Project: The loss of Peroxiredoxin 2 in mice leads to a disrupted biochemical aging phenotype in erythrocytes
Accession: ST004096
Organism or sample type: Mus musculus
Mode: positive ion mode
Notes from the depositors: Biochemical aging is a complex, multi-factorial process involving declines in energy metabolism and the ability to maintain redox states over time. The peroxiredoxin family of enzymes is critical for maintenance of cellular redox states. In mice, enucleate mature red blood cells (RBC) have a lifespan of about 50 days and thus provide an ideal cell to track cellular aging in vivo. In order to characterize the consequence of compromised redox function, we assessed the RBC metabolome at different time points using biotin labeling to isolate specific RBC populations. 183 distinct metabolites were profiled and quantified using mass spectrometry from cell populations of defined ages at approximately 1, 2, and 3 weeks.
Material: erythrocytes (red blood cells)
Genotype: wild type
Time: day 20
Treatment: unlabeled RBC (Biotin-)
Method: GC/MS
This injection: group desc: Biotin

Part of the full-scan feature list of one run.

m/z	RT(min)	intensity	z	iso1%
155.1	10.03	6.1e4	-	-
137.1	10.03	6.1e4	-	-
241.3	10.03	6.1e4	-	-
58.1	10.04	2.4e5	-	-
117.1	10.04	2.1e5	-	-
115.0	10.04	1.8e5	-	-
144.9	10.04	1.7e5	-	-
102.1	10.04	1.7e5	-	-
223.6	10.04	1.5e5	-	-
144.1	10.04	1.4e5	-	-
88.8	10.04	1.4e5	-	-
70.0	10.04	1.3e5	-	-
119.0	10.04	1.3e5	-	-
57.1	10.04	1.2e5	-	-
214.2	10.04	1.2e5	-	-
128.2	10.04	1.1e5	-	-
328.3	10.04	1.0e5	-	-
56.2	10.04	1.0e5	-	-
330.2	10.04	9.7e4	1	27
193.1	10.04	8.6e4	-	-
60.1	10.04	8.5e4	-	-
327.5	10.04	8.5e4	-	-
175.1	10.04	8.4e4	-	-
129.1	10.04	8.2e4	-	-
95.1	10.04	8.0e4	-	-
222.8	10.04	7.6e4	-	-
93.0	10.04	7.2e4	-	-
63.1	10.04	7.1e4	-	-
161.0	10.04	6.2e4	-	-
84.1	10.04	6.2e4	-	-
91.2	10.04	2.3e5	1	10
97.9	10.04	6.1e4	-	-
76.8	10.05	9.8e4	-	-
104.9	10.06	6.1e4	-	-
280.3	10.07	1.0e5	-	-
281.1	10.08	1.2e5	-	-
205.2	10.11	6.3e4	-	-
241.2	10.11	1.2e5	-	-
229.4	10.11	8.7e4	-	-
257.2	10.12	2.3e5	1	26
273.2	10.12	1.3e5	-	-
206.3	10.12	1.0e5	-	-
361.3	10.12	7.0e4	-	-
217.2	10.12	6.5e4	-	-
72.4	10.12	1.8e5	-	-
204.1	10.12	1.6e5	-	-
146.3	10.12	1.3e5	-	-
190.9	10.12	8.8e4	-	-
133.1	10.12	8.2e4	-	-
149.2	10.12	8.0e4	-	-
129.3	10.12	6.5e4	-	-
216.2	10.13	1.0e5	-	-
214.2	10.13	9.6e4	-	-
59.2	10.13	7.0e4	-	-
128.1	10.13	6.1e4	-	-
200.3	10.13	8.4e4	-	-
140.6	10.13	7.3e4	-	-
193.1	10.15	6.7e4	-	-
142.2	10.17	1.1e5	-	-
157.1	10.17	1.6e5	1	14
256.2	10.17	1.2e5	-	-
281.2	10.17	8.8e4	1	32
133.0	10.18	7.4e4	-	-
191.1	10.18	8.1e4	-	-
190.6	10.20	6.1e4	-	-
206.1	10.22	7.9e4	-	-
281.2	10.22	7.1e4	-	-
96.1	10.23	6.8e4	-	-
146.7	10.25	1.2e5	-	-
209.1	10.25	6.8e4	-	-
205.2	10.25	6.6e4	-	-
69.0	10.26	7.9e4	-	-
206.7	10.27	2.2e5	-	-
133.1	10.28	6.0e4	-	-
206.1	10.30	6.9e4	-	-
221.0	10.30	6.7e4	-	-
209.3	10.30	6.5e4	-	-
146.7	10.32	1.5e5	-	-
191.2	10.33	8.3e4	-	-
204.3	10.33	6.0e4	-	-
75.0	10.34	2.2e5	-	-
117.1	10.34	1.9e5	1	10
285.3	10.34	1.3e5	-	-
129.1	10.34	9.4e4	-	-
206.2	10.34	8.3e4	-	-
281.4	10.36	1.1e5	-	-
209.1	10.38	7.2e4	1	24
328.3	10.41	6.8e4	-	-
327.1	10.42	1.5e5	-	-
156.1	10.42	9.3e4	-	-
253.2	10.42	6.8e4	-	-
405.2	10.42	8.0e4	-	-
191.1	10.43	7.7e4	-	-
208.2	10.44	1.5e5	-	-
146.5	10.44	7.6e4	-	-
149.1	10.45	1.1e5	-	-
264.1	10.46	8.0e4	-	-
265.2	10.46	7.4e4	-	-
72.3	10.47	8.4e4	-	-
429.1	10.51	6.2e4	1	45
188.2	10.52	2.7e5	-	-
74.0	10.52	2.1e5	-	-
428.0	10.52	6.9e4	-	-
519.3	10.52	6.6e4	-	-
189.2	10.52	6.5e4	-	-
174.3	10.52	9.2e4	-	-
518.3	10.52	8.5e4	-	-
100.2	10.52	7.2e4	-	-
146.4	10.52	1.0e5	-	-
133.2	10.52	7.6e4	-	-
208.1	10.55	1.3e5	-	-
206.7	10.56	2.4e5	-	-
204.2	10.56	1.1e5	-	-
96.1	10.56	9.1e4	-	-
191.1	10.56	8.8e4	-	-
209.2	10.60	6.6e4	-	-
133.2	10.61	2.7e5	-	-
103.8	10.61	1.5e5	-	-
65.1	10.61	1.4e5	-	-
89.7	10.61	1.4e5	-	-
69.1	10.61	7.0e4	-	-
55.2	10.61	2.2e5	-	-
132.7	10.61	1.8e5	-	-
104.2	10.61	1.5e5	-	-
78.1	10.61	1.3e5	-	-
77.0	10.61	1.3e5	-	-
119.2	10.61	1.2e5	-	-
71.1	10.61	1.2e5	-	-
117.1	10.61	9.4e4	-	-
134.2	10.61	8.8e4	-	-
75.3	10.61	8.6e4	-	-
84.2	10.61	8.1e4	-	-
103.0	10.61	7.9e4	-	-
56.1	10.61	7.3e4	-	-
89.2	10.62	9.0e4	-	-
79.0	10.62	7.7e4	-	-
95.7	10.64	6.2e4	-	-
149.2	10.64	6.4e4	-	-
72.5	10.65	8.3e4	-	-
148.8	10.65	6.1e4	-	-
281.1	10.66	8.0e4	-	-
209.2	10.66	7.0e4	-	-
208.2	10.70	1.2e5	-	-
208.0	10.71	9.9e4	-	-
206.7	10.73	1.6e5	-	-
173.1	10.74	2.8e5	-	-
133.0	10.74	2.1e5	-	-
57.1	10.74	8.3e4	-	-
101.4	10.74	7.3e4	-	-
67.1	10.74	7.2e4	-	-
71.1	10.74	6.9e4	-	-
83.2	10.74	6.7e4	-	-
314.2	10.74	6.4e4	-	-
146.2	10.74	2.8e5	-	-
228.2	10.74	2.5e5	-	-
130.1	10.74	2.3e5	-	-
59.1	10.74	2.3e5	-	-
218.2	10.74	2.1e5	1	17
316.3	10.74	2.1e5	-	-
131.1	10.74	2.0e5	-	-
155.3	10.74	1.8e5	-	-
172.2	10.74	1.7e5	-	-
202.2	10.74	1.7e5	1	20
148.2	10.74	1.5e5	-	-
129.2	10.74	1.5e5	-	-
115.2	10.74	1.4e5	-	-
88.1	10.74	1.4e5	-	-
229.3	10.74	1.4e5	-	-
114.1	10.74	1.3e5	-	-
132.1	10.74	1.2e5	-	-
140.2	10.74	1.2e5	-	-
217.4	10.74	1.1e5	-	-
142.2	10.74	1.0e5	-	-
112.1	10.74	9.6e4	-	-
117.1	10.74	9.6e4	-	-
87.3	10.74	9.4e4	-	-
84.1	10.74	9.3e4	-	-
191.1	10.74	8.7e4	-	-
213.1	10.74	8.6e4	-	-
160.2	10.74	8.6e4	-	-
171.0	10.74	8.3e4	-	-
127.2	10.74	8.1e4	-	-
102.2	10.74	7.6e4	-	-
216.2	10.74	7.2e4	-	-
201.2	10.74	7.0e4	-	-
68.8	10.74	6.8e4	-	-
149.0	10.74	6.8e4	-	-
68.1	10.74	6.6e4	-	-
151.1	10.74	6.5e4	-	-
113.2	10.74	6.5e4	-	-
145.2	10.74	6.5e4	-	-
116.2	10.74	6.4e4	-	-
96.1	10.74	6.4e4	-	-
55.1	10.74	6.1e4	-	-
125.3	10.74	6.0e4	-	-
86.1	10.74	2.7e5	-	-
186.1	10.74	1.0e5	-	-
77.1	10.74	9.9e4	-	-
99.3	10.74	9.9e4	-	-
82.1	10.74	6.0e4	-	-
149.3	10.75	7.2e4	-	-
69.0	10.79	8.7e4	-	-
117.0	10.79	1.2e5	-	-
243.1	10.79	7.0e4	-	-
129.2	10.79	6.2e4	-	-
55.1	10.80	1.1e5	-	-
208.9	10.81	7.5e4	-	-
146.3	10.83	6.9e4	-	-
218.1	10.84	7.6e4	-	-
299.1	10.84	6.4e4	-	-
209.2	10.85	8.2e4	-	-
72.2	10.88	6.7e4	-	-
299.2	10.88	1.1e5	-	-
148.1	10.88	8.6e4	-	-
117.0	10.89	8.3e4	-	-
133.2	10.90	7.0e4	-	-
206.5	10.91	1.3e5	-	-
75.3	10.92	7.0e4	-	-
72.3	10.92	6.9e4	-	-
281.1	10.95	9.2e4	-	-
149.2	10.97	1.3e5	-	-
146.6	10.99	9.8e4	-	-
71.2	10.99	6.6e4	-	-
204.2	11.00	1.8e5	-	-
191.1	11.00	9.8e4	-	-
72.2	11.00	8.3e4	-	-
193.1	11.00	6.4e4	-	-
96.0	11.04	8.4e4	-	-
86.1	11.04	9.9e4	-	-
205.3	11.05	6.7e4	-	-
133.1	11.06	7.1e4	-	-
72.5	11.09	9.7e4	-	-
221.1	11.09	9.0e4	-	-
206.7	11.10	1.7e5	-	-
77.2	11.11	7.4e4	-	-
166.1	11.11	6.2e4	-	-
146.5	11.12	1.3e5	-	-
209.1	11.12	1.2e5	-	-
96.0	11.12	9.4e4	-	-
148.2	11.12	9.3e4	-	-
217.2	11.12	8.2e4	-	-
74.0	11.12	6.7e4	-	-
281.1	11.14	9.2e4	-	-
209.3	11.17	6.2e4	-	-
209.0	11.20	8.5e4	-	-
133.1	11.20	7.9e4	-	-
191.1	11.20	8.0e4	-	-
131.2	11.21	6.5e4	-	-
299.0	11.24	6.9e4	-	-
208.1	11.24	1.6e5	-	-
129.2	11.25	8.1e4	-	-
149.1	11.29	7.2e4	-	-
209.2	11.30	7.1e4	-	-
206.1	11.30	7.6e4	-	-
86.3	11.32	1.1e5	-	-
191.2	11.32	8.9e4	-	-
281.2	11.35	1.0e5	-	-
128.4	11.36	1.2e5	-	-
93.2	11.36	6.2e4	-	-
74.1	11.36	2.4e5	-	-
57.1	11.36	2.1e5	-	-
69.1	11.36	2.0e5	-	-
116.2	11.36	1.8e5	-	-
146.1	11.36	1.1e5	-	-
269.2	11.36	8.9e4	-	-
115.1	11.36	8.8e4	-	-
201.2	11.36	8.2e4	-	-
83.1	11.36	7.5e4	-	-
59.1	11.36	7.2e4	-	-
95.2	11.36	7.0e4	-	-
97.1	11.36	6.3e4	-	-
98.1	11.36	6.2e4	-	-
130.0	11.36	1.7e5	-	-
72.0	11.36	1.6e5	-	-
56.1	11.36	1.2e5	-	-
115.8	11.36	1.1e5	-	-
71.1	11.36	9.6e4	-	-
312.0	11.36	9.3e4	-	-
96.2	11.36	8.6e4	-	-
70.0	11.36	8.4e4	-	-
187.3	11.36	6.7e4	-	-
285.1	11.36	6.3e4	-	-
67.2	11.36	6.1e4	-	-
206.2	11.39	6.7e4	-	-
193.2	11.39	6.3e4	-	-
146.2	11.42	8.7e4	-	-
191.0	11.42	6.5e4	-	-
208.1	11.46	1.6e5	-	-
299.3	11.46	6.3e4	-	-
281.3	11.46	6.2e4	-	-
281.1	11.46	1.2e5	-	-
355.2	11.46	9.6e4	1	24
209.1	11.46	8.7e4	-	-
149.2	11.46	6.7e4	-	-
146.2	11.46	7.8e4	-	-
74.4	11.50	6.4e4	-	-
72.3	11.50	8.9e4	-	-
149.0	11.52	6.7e4	-	-
281.2	11.53	8.7e4	-	-
317.8	11.54	1.9e5	-	-
133.1	11.54	1.3e5	-	-
304.2	11.54	1.3e5	-	-
72.1	11.54	1.2e5	-	-
291.1	11.54	9.6e4	-	-
265.2	11.55	2.2e5	1	19
129.0	11.55	1.7e5	-	-
221.3	11.55	1.4e5	1	14
103.0	11.55	9.9e4	-	-
205.2	11.55	9.7e4	-	-
367.2	11.55	7.2e4	-	-
189.2	11.55	6.8e4	-	-
190.3	11.55	6.6e4	-	-
203.3	11.55	6.3e4	-	-
145.0	11.55	6.3e4	-	-
146.3	11.55	1.2e5	-	-
131.1	11.55	6.5e4	-	-
314.9	11.56	8.7e4	-	-
315.3	11.56	9.8e4	-	-
206.2	11.56	7.1e4	-	-
206.2	11.59	9.5e4	-	-
206.7	11.61	2.3e5	-	-
77.0	11.62	1.2e5	-	-
71.1	11.62	2.4e5	-	-
69.2	11.62	1.9e5	-	-
85.1	11.62	1.5e5	-	-
105.9	11.62	1.4e5	-	-
89.5	11.62	1.4e5	-	-
134.1	11.62	1.3e5	-	-
65.0	11.62	1.2e5	-	-
117.1	11.62	1.2e5	-	-
70.1	11.62	1.1e5	-	-
131.1	11.62	8.8e4	-	-
67.4	11.62	7.3e4	-	-
55.1	11.63	2.8e5	-	-
78.1	11.63	2.4e5	-	-
79.2	11.63	1.8e5	-	-
119.1	11.63	1.6e5	-	-
132.2	11.63	1.3e5	-	-
103.2	11.63	1.1e5	-	-
148.1	11.63	9.6e4	-	-
114.8	11.63	7.0e4	-	-
299.1	11.63	2.4e5	1	26
315.1	11.63	2.0e5	1	33
74.1	11.63	1.0e5	-	-
129.1	11.63	8.9e4	-	-
243.2	11.63	7.9e4	-	-
217.2	11.63	2.3e5	1	25
357.2	11.63	2.0e5	-	-
72.2	11.63	1.1e5	-	-
216.5	11.63	7.8e4	-	-
298.3	11.64	6.3e4	-	-
205.8	11.64	6.6e4	-	-
206.2	11.66	6.8e4	-	-
132.9	11.67	6.4e4	-	-
146.7	11.69	1.8e5	-	-
191.3	11.69	8.8e4	-	-
206.3	11.71	7.1e4	-	-
281.1	11.72	1.0e5	-	-
221.1	11.72	7.9e4	-	-
96.2	11.73	6.7e4	-	-
147.9	11.73	9.0e4	-	-
146.8	11.75	1.3e5	-	-
191.0	11.75	7.0e4	-	-
206.8	11.75	2.4e5	-	-
206.2	11.79	6.7e4	-	-
217.2	11.80	6.9e4	-	-
117.1	11.81	6.8e4	-	-
327.2	11.83	9.3e4	1	33
191.1	11.85	7.3e4	-	-
206.4	11.86	7.2e4	-	-
149.1	11.86	6.0e4	-	-
96.0	11.87	9.5e4	-	-
146.6	11.87	7.3e4	-	-
281.2	11.88	1.1e5	-	-
300.3	11.90	6.3e4	-	-
190.9	11.92	8.1e4	-	-
133.0	11.93	9.5e4	-	-
211.1	11.93	2.8e5	-	-
387.2	11.93	1.8e5	1	19
297.0	11.93	1.4e5	-	-
209.2	11.93	1.4e5	1	22
74.1	11.93	1.3e5	-	-
77.1	11.93	9.6e4	-	-
227.2	11.93	9.4e4	-	-
55.1	11.93	8.2e4	-	-
315.3	11.93	8.1e4	-	-
269.1	11.93	7.4e4	-	-
369.1	11.93	7.2e4	1	38
253.0	11.93	6.9e4	-	-
146.8	11.93	1.8e5	-	-
72.2	11.93	9.1e4	-	-
92.9	11.93	6.9e4	-	-
282.3	11.93	6.2e4	-	-
206.4	11.94	9.1e4	-	-
193.2	11.94	7.2e4	-	-
69.1	11.95	6.4e4	-	-
132.1	11.95	6.1e4	-	-
56.1	11.95	1.2e5	-	-
76.9	11.95	7.0e4	-	-
221.1	12.01	8.7e4	-	-
